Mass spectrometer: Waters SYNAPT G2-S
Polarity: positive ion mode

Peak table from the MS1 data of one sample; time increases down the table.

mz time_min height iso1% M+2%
173.122 9.19 4.9e2 - -
187.185 9.19 4.5e2 - -
211.101 9.22 4.2e2 - -
711.230 9.22 3.8e2 - -
230.243 9.27 1.3e3 24 -
984.314 9.27 3.8e2 - -
696.458 9.27 3.7e2 - -
343.296 9.31 4.5e2 - -
415.256 9.31 4.0e2 - -
501.291 9.34 5.7e2 - -
187.138 9.37 9.6e2 - -
283.162 9.37 9.2e2 - -
269.148 9.44 4.1e2 - -
686.219 9.53 1.5e3 - -
836.261 9.53 5.2e2 - -
320.293 9.53 4.3e2 - -
515.244 9.53 4.0e2 - -
218.181 9.56 7.5e2 - -
215.215 9.56 3.9e2 - -
103.031 9.59 3.0e4 5 -
85.021 9.59 5.9e3 - -
364.322 9.59 4.6e2 - -
162.106 9.62 6.4e5 7 1
102.084 9.62 7.7e3 5 -
60.073 9.62 4.9e3 - -
388.396 9.66 4.7e2 - -
144.095 9.71 1.7e4 7 -
211.139 9.71 4.1e2 - -
213.203 9.71 4.0e2 - -
255.130 9.74 7.6e2 - -
349.183 9.74 5.6e2 - -
836.271 9.74 4.3e2 - -
687.219 9.78 7.6e2 - -
536.179 9.78 4.4e2 - -
197.123 9.78 3.9e2 - -
515.249 9.78 3.7e2 - -
262.161 9.81 5.7e2 - -
289.136 9.81 4.3e2 - -
258.275 9.84 1.6e3 - -
751.254 9.88 1.4e3 - -
476.313 9.88 5.5e2 - -
224.123 9.88 4.7e2 - -
710.220 9.88 4.4e2 - -
759.245 9.93 3.0e3 - -
202.174 9.93 5.5e2 - -
520.341 9.96 5.7e2 - -
111.084 9.96 4.1e2 - -
762.241 10.03 7.5e2 - -
693.200 10.03 4.4e2 - -
610.197 10.06 1.1e3 - -
836.267 10.06 6.5e2 - -
133.078 10.12 7.2e2 - -
214.248 10.15 1.4e3 - -
204.221 10.15 4.7e2 - -
388.257 10.15 4.2e2 - -
818.385 10.15 4.0e2 - -
145.090 10.15 3.9e2 - -
365.106 10.18 5.2e2 - -
393.209 10.18 4.1e2 - -
516.252 10.18 4.0e2 - -
909.277 10.21 4.4e2 - -
245.157 10.25 1.1e3 - -
102.047 10.25 5.2e2 - -
710.226 10.28 6.8e2 - -
162.070 10.28 6.7e2 - -
516.308 10.28 6.1e2 - -
612.197 10.28 5.5e2 - -
228.220 10.28 4.6e2 - -
149.017 10.28 3.8e2 - -
432.284 10.33 4.3e2 - -
348.326 10.37 6.1e2 - -
362.306 10.37 5.6e2 - -
536.174 10.37 4.0e2 - -
515.242 10.40 4.5e2 - -
349.185 10.43 4.6e2 - -
460.486 10.43 3.8e2 - -
835.269 10.46 9.4e2 - -
241.125 10.46 6.3e2 - -
980.315 10.46 5.2e2 - -
218.181 10.50 8.8e2 - -
239.144 10.50 5.1e2 - -
437.240 10.55 4.0e2 - -
225.203 10.55 3.6e2 - -
710.217 10.58 4.1e2 - -
187.138 10.68 8.1e2 - -
476.314 10.68 5.0e2 - -
300.288 10.68 4.4e2 - -
241.231 10.77 4.5e2 - -
288.250 10.77 4.2e2 - -
238.149 10.80 4.3e3 31 -
343.295 10.80 7.6e2 - -
186.052 10.80 6.9e2 - -
908.298 10.80 6.3e2 - -
762.247 10.80 4.6e2 - -
258.106 10.83 2.0e3 - -
751.254 10.83 1.7e3 - -
617.063 10.83 7.5e2 - -
104.099 10.83 7.3e2 - -
110.063 10.83 5.6e2 - -
596.212 10.83 4.1e2 - -
